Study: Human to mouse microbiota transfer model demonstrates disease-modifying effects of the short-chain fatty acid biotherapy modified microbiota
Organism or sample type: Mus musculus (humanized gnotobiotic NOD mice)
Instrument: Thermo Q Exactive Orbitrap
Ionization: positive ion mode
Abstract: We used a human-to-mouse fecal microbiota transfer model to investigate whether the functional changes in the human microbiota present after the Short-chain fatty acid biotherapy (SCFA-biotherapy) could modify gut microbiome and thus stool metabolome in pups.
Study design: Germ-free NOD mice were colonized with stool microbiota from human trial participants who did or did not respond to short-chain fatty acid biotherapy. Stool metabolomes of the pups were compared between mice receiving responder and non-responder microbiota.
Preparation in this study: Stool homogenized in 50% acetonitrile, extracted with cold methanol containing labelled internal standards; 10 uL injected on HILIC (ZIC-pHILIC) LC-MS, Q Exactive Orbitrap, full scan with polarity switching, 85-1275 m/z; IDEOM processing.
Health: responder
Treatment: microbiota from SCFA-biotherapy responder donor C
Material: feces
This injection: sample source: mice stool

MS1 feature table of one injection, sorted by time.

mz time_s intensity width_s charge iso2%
351.177 709 2.3e6 17 - -
310.177 709 1.1e6 46 - -
355.149 709 9.7e5 29 - -
179.082 709 9.1e5 17 - -
175.072 710 3.2e6 17 - -
205.083 710 3.1e6 34 - -
319.151 710 1.3e6 37 - -
272.136 710 1.2e6 32 - -
279.108 710 1.1e6 18 - -
247.129 711 3.8e6 23 - -
316.102 711 2.0e6 19 - -
264.145 711 1.2e6 35 - -
301.139 712 1.5e6 55 - -
187.059 712 1.4e6 36 - -
202.119 713 2.1e6 15 - -
331.130 713 1.6e6 36 - -
298.128 713 1.2e6 24 - -
155.011 713 9.9e5 20 - -
323.161 713 9.5e5 22 - -
133.117 714 3.0e6 58 - -
222.055 714 2.2e6 13 - -
266.076 714 3.8e6 16 - -
358.162 714 1.2e6 27 - -
146.082 714 1.1e6 56 - -
347.124 715 3.4e6 34 - -
192.124 715 1.9e6 18 - -
362.144 715 9.3e5 32 - -
230.139 716 4.1e6 20 1 -
427.183 717 1.2e6 26 - -
212.129 717 9.8e5 16 - -
228.098 718 4.1e6 21 - -
234.044 718 1.2e6 20 - -
238.071 719 4.7e6 28 1 31
313.153 719 3.0e6 17 - -
144.077 720 2.4e6 14 - -
224.056 720 1.5e6 13 - -
253.082 720 1.3e6 15 - -
257.161 720 9.5e5 16 - -
104.071 721 2.3e6 17 - -
196.072 721 9.8e5 15 - -
292.103 722 4.2e6 69 - -
243.107 722 2.1e6 16 - -
386.148 722 1.2e6 15 - -
293.150 722 1.2e6 22 - -
185.093 722 1.1e6 35 - -
375.188 722 9.6e5 27 - -
299.160 723 9.9e5 69 - -
428.179 723 9.3e5 14 - -
234.078 724 3.4e6 73 1 -
217.155 724 2.4e6 16 - -
276.071 724 1.6e6 15 - -
185.056 724 1.5e6 13 - -
147.113 724 1.3e6 15 - -
170.093 725 4.4e6 15 - -
289.176 725 2.5e6 16 - -
260.197 725 1.5e6 15 - -
169.061 725 9.6e5 14 - -
246.061 725 1.6e6 15 - -
218.139 725 1.1e6 26 - -
204.124 726 4.7e6 25 - -
187.072 726 4.6e6 16 - -
213.124 726 3.6e6 21 - -
154.050 726 3.3e6 23 - -
285.054 726 2.0e6 15 - -
279.132 726 1.5e6 16 - -
304.103 726 1.4e6 52 - -
301.152 726 1.1e6 15 - -
499.204 726 9.6e5 40 - -
168.066 727 3.2e6 18 - -
247.080 727 1.2e6 19 - -
309.144 727 1.0e6 22 - -
200.055 727 9.3e5 37 - -
287.160 728 1.8e6 14 - -
323.653 728 1.1e6 15 - -
141.066 729 4.6e6 16 - -
242.114 729 3.4e6 37 - -
164.046 730 2.0e6 21 - -
399.186 730 1.8e6 15 - -
325.101 731 3.6e6 19 1 -
196.061 731 2.4e6 18 - -
313.138 731 1.5e6 15 - -
401.167 731 1.4e6 45 - -
225.074 731 1.1e6 25 - -
385.123 731 1.1e6 32 - -
385.160 731 1.0e6 15 - -
298.129 731 9.2e5 23 - -
275.124 732 4.0e6 88 - -
450.256 732 1.4e6 24 - -
374.041 732 1.3e6 15 - -
204.098 732 1.3e6 34 - -
271.141 733 4.9e6 15 - -
173.043 733 3.8e6 29 - -
304.153 733 3.2e6 26 - -
276.108 733 1.8e6 29 - -
181.098 733 1.5e6 18 - -
355.163 733 1.3e6 17 - -
297.105 734 3.1e6 52 - -
184.109 734 1.8e6 21 - -
286.142 734 1.5e6 26 - -
266.124 734 1.1e6 37 - -
203.103 735 4.3e6 21 - -
336.165 735 2.2e6 15 - -
280.104 735 1.4e6 28 - -
404.166 735 1.4e6 27 - -
296.113 735 9.0e5 30 - -
289.153 735 4.9e6 16 1 -
411.057 735 3.1e6 53 1 -
228.033 735 1.9e6 19 - -
398.140 735 1.7e6 14 - -
318.081 736 5.0e6 20 1 -
245.114 737 3.3e6 69 - -
341.147 737 2.2e6 14 - -
425.177 737 2.0e6 15 - -
203.140 737 1.9e6 15 - -
222.077 737 1.5e6 19 - -
447.159 737 1.4e6 20 - -
345.130 737 1.1e6 35 - -
316.151 737 1.0e6 27 - -
339.154 738 2.0e6 21 - -
214.119 738 1.9e6 18 - -
161.101 738 1.7e6 15 - -
295.092 738 9.8e5 60 - -
374.238 738 9.0e5 47 - -
220.170 738 9.0e5 35 - -
231.048 739 1.2e6 21 - -
303.155 739 1.2e6 37 - -
339.118 739 9.6e5 42 - -
274.140 740 3.6e6 21 - -
254.150 740 2.4e6 15 - -
321.115 740 1.0e6 30 - -
470.188 740 9.7e5 26 - -
513.102 741 4.6e6 15 1 -
269.150 741 2.1e6 14 - -
535.083 741 1.8e6 16 - -
194.103 741 1.6e6 29 - -
263.112 741 1.5e6 20 - -
372.196 741 1.3e6 18 - -
309.130 741 1.2e6 16 - -
275.161 741 1.1e6 18 - -
258.097 742 4.5e6 39 - -
291.155 742 3.7e6 32 - -
291.119 742 2.1e6 26 - -
360.165 742 1.8e6 43 - -
284.125 742 1.3e6 14 - -
332.171 742 1.2e6 32 - -
230.064 742 1.0e6 28 - -
530.128 743 2.4e6 15 1 -
224.129 743 1.5e6 19 - -
320.134 743 1.3e6 45 - -
409.182 744 3.4e6 12 - -
340.162 744 1.5e6 19 - -
248.150 744 1.1e6 26 - -
357.179 745 3.6e6 22 1 -
226.071 745 2.4e6 44 - -
383.043 745 1.1e6 22 - -
424.182 745 9.6e5 34 - -
299.121 746 3.2e6 23 - -
413.155 746 2.4e6 26 - -
211.106 746 2.3e6 15 - -
410.167 746 2.1e6 41 - -
402.240 746 1.7e6 34 - -
262.093 746 1.7e6 37 - -
203.053 746 1.3e6 23 - -
247.141 746 1.1e6 16 - -
145.061 746 1.0e6 16 - -
152.077 746 1.0e6 8 - -
349.110 746 1.0e6 19 - -
241.155 746 9.3e5 18 - -
152.057 746 3.6e6 17 - -
206.066 746 3.2e6 15 - -
425.240 746 2.6e6 14 1 -
216.124 746 2.3e6 15 - -
371.144 746 2.0e6 21 - -
328.139 746 1.2e6 14 - -
302.086 746 1.1e6 25 - -
225.124 746 9.4e5 31 - -
277.140 747 2.7e6 26 - -
343.163 747 2.5e6 15 - -
190.072 747 1.5e6 19 - -
245.150 747 1.4e6 25 - -
195.038 747 1.1e6 14 - -
168.946 747 9.4e5 84 - -
261.108 747 9.0e5 41 - -
173.056 748 2.2e6 14 - -
210.063 748 1.1e6 14 - -
148.097 750 2.9e6 21 - -
314.172 750 1.5e6 15 - -
341.134 750 1.0e6 25 - -
240.123 751 3.7e6 17 - -
258.134 751 3.5e6 17 - -
253.155 751 2.4e6 13 - -
336.067 751 1.6e6 22 - -
465.210 751 1.4e6 49 - -
225.135 751 1.3e6 13 - -
245.064 751 1.1e6 24 - -
305.086 751 9.0e5 8 - -
323.161 752 1.3e6 25 - -
267.134 752 9.7e5 47 - -
243.134 752 9.4e5 15 - -
114.066 752 9.0e5 13 - -
